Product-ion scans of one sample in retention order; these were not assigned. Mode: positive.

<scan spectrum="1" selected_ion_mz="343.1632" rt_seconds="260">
<masses>105.0349 121.0674 127.1159 149.0648 149.1012 155.1103 163.0796 164.0835 186.1165 293.2233</masses>
<heights>95 10 6 6 7 6 100 6 6 7</heights>
</scan>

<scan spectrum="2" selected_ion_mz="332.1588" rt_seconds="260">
<masses>105.0353 121.0661 125.0617 149.0638 150.0670 191.1136 209.1230 295.1962</masses>
<heights>25 2 4 100 9 2 11 2</heights>
</scan>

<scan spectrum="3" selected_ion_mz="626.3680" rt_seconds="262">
<masses>126.0576 138.0582 144.0690 168.0699 186.0808 204.0923 205.0965 541.0203 623.0472 624.0487</masses>
<heights>31 29 8 16 19 72 6 9 100 27</heights>
</scan>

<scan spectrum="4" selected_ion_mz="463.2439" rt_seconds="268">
<masses>126.0240 133.1040 145.1049 147.1202 173.1007 173.1374 227.1498 269.1972 335.2460 463.2445</masses>
<heights>19 100 31 18 52 43 21 79 32 28</heights>
</scan>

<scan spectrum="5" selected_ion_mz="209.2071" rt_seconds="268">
<masses>77.0394 91.0563 95.0492 105.0357 105.0721 106.0404 125.0972 133.1027 135.1214 149.0634</masses>
<heights>6 2 12 100 3 2 3 3 3 49</heights>
</scan>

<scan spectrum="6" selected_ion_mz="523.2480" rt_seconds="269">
<masses>127.0426 169.0528 425.2794 426.2831 427.2871 443.2896 444.2953 521.3206 523.2488</masses>
<heights>3 6 100 33 6 34 9 4 35</heights>
</scan>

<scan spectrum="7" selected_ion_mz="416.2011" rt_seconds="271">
<masses>105.0346 125.0976 145.0543 149.0627 150.0658 197.0172 215.0291 296.1063 313.1035 414.3473</masses>
<heights>29 6 7 100 6 8 11 30 10 10</heights>
</scan>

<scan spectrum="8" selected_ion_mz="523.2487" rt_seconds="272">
<masses>105.0334 169.0533 243.0676 261.1169 425.2788 426.2829 443.2918 444.2968 521.3186 523.2494</masses>
<heights>6 8 37 12 100 35 32 18 11 47</heights>
</scan>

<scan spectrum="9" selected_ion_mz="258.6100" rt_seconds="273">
<masses>95.0502 105.0352 106.0387 160.9957 163.0797 164.0827 179.0062 197.0175 215.0282 216.0331</masses>
<heights>5 100 9 8 39 5 16 34 47 4</heights>
</scan>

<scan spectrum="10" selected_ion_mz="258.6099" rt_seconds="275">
<masses>95.0498 105.0352 106.0378 160.9956 163.0790 164.0829 179.0058 197.0170 215.0284 216.0319</masses>
<heights>4 100 10 6 32 5 18 32 51 5</heights>
</scan>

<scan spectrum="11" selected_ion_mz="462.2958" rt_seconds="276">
<masses>121.0669 209.1385 211.1519 223.1514 227.1444 261.1158 315.2180 333.2294 334.2305 351.2410</masses>
<heights>25 87 31 22 26 16 20 100 24 34</heights>
</scan>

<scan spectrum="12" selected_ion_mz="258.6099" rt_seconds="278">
<masses>105.0351 106.0381 160.9952 163.0794 179.0060 197.0173 198.0217 215.0282 216.0326 233.0387</masses>
<heights>100 8 15 37 35 68 5 93 8 7</heights>
</scan>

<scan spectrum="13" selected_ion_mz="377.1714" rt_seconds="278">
<masses>105.0351 179.0059 197.0176 197.0886 206.0939 209.0736 215.0280 258.1086 295.0931 313.1041</masses>
<heights>25 24 39 25 10 11 68 100 50 28</heights>
</scan>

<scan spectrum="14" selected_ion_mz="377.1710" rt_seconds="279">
<masses>85.0285 105.0351 163.0790 179.0059 197.0169 197.0882 215.0283 258.1079 295.0924 313.1036</masses>
<heights>13 35 39 28 50 27 81 100 57 31</heights>
</scan>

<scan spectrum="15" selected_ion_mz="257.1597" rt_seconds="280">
<masses>85.0287 105.0349 105.0714 119.0876 144.1046 162.1165 163.0789 179.0057 197.0166 215.0283</masses>
<heights>41 100 18 10 18 35 45 11 20 31</heights>
</scan>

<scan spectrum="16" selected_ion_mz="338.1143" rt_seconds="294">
<masses>93.0708 105.0359 121.0650 153.0927 159.1218 177.0942 215.0291 263.0886 336.2690 338.1117</masses>
<heights>26 25 24 27 24 21 32 21 28 100</heights>
</scan>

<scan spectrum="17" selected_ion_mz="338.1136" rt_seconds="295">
<masses>105.0336 119.0881 121.0669 149.0629 163.0758 179.0059 215.0264 224.1476 336.2339 338.1144</masses>
<heights>20 21 24 22 19 19 22 19 24 100</heights>
</scan>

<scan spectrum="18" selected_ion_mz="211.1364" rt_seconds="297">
<masses>77.0379 91.0533 95.0491 105.0340 106.0377 149.0618 150.0644</masses>
<heights>10 3 12 100 5 54 3</heights>
</scan>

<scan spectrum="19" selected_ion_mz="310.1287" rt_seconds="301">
<masses>71.0124 86.9903 100.0214 116.0176 118.0332 166.9586 167.9615 168.9559 184.9695</masses>
<heights>13 3 14 31 22 100 5 4 7</heights>
</scan>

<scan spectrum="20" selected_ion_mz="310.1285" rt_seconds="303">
<masses>71.0121 86.9904 100.0225 105.0340 116.0177 118.0331 135.1197 166.9588 168.9562 184.9686</masses>
<heights>17 4 12 3 36 22 3 100 4 8</heights>
</scan>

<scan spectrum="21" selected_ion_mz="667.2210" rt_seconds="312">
<masses>227.1452 337.1077 338.1144 351.2203 353.1038 353.2343 354.1065 622.0414 665.3386 665.4095</masses>
<heights>4 61 16 8 100 9 21 5 4 8</heights>
</scan>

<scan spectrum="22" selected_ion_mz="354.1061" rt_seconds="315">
<masses>95.0871 105.0327 107.0854 119.0874 133.1030 145.1026 149.0621 197.0139 211.1507 354.1056</masses>
<heights>51 82 86 78 63 69 100 57 52 94</heights>
</scan>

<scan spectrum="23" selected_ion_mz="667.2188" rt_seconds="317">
<masses>169.1020 227.1460 337.1092 338.1109 353.1038 354.1079 489.2125 549.2346 609.2579 610.2543</masses>
<heights>12 27 100 23 81 14 11 21 48 12</heights>
</scan>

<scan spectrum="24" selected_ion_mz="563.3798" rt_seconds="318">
<masses>125.0961 189.1153 227.1295 233.0797 337.1085 353.1044 373.1882 447.2823 561.3447 563.3799</masses>
<heights>1 1 3 1 1 1 1 1 5 100</heights>
</scan>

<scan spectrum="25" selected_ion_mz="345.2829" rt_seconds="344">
<masses>85.0270 86.0304 105.0322 106.0345 144.1013 163.0759 164.0780 183.1740 285.2063 345.2823</masses>
<heights>100 4 40 3 13 35 4 7 16 8</heights>
</scan>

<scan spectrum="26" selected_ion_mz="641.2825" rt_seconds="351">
<masses>149.0587 227.1274 263.0805 295.2265 335.2190 337.1032 453.1799 454.1816 471.1851 641.2838</masses>
<heights>22 58 25 19 23 34 64 19 36 100</heights>
</scan>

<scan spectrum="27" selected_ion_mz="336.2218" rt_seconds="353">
<masses>93.0686 105.0317 107.0835 149.0597 197.0101 215.0231 276.2336 294.2427 334.2080 336.2234</masses>
<heights>30 49 25 63 46 38 30 67 28 100</heights>
</scan>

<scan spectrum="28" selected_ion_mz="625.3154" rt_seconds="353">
<masses>393.9688 475.9917 477.9872 540.0031 541.0067 558.0149 622.0256 623.0286</masses>
<heights>2 3 4 11 2 4 100 25</heights>
</scan>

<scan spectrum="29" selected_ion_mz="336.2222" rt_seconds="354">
<masses>95.0485 105.0305 119.0830 149.0597 150.0620 151.0660 163.0744 215.0227 294.2399 336.2237</masses>
<heights>34 91 34 84 53 41 47 100 61 99</heights>
</scan>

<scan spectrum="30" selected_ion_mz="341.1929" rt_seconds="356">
<masses>81.0692 105.0315 106.0351 107.0859 123.0793 149.0600 163.0753 164.0794 285.1308 341.1922</masses>
<heights>4 100 9 3 3 4 95 7 5 34</heights>
</scan>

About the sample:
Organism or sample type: Homo sapiens
Mass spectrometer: maXis
Preparation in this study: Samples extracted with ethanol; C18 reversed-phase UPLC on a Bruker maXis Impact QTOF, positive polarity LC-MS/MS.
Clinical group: healthy late preterm infant
Material: feces
Method: C18 RP-UPLC maXis Impact positive mode
Accession: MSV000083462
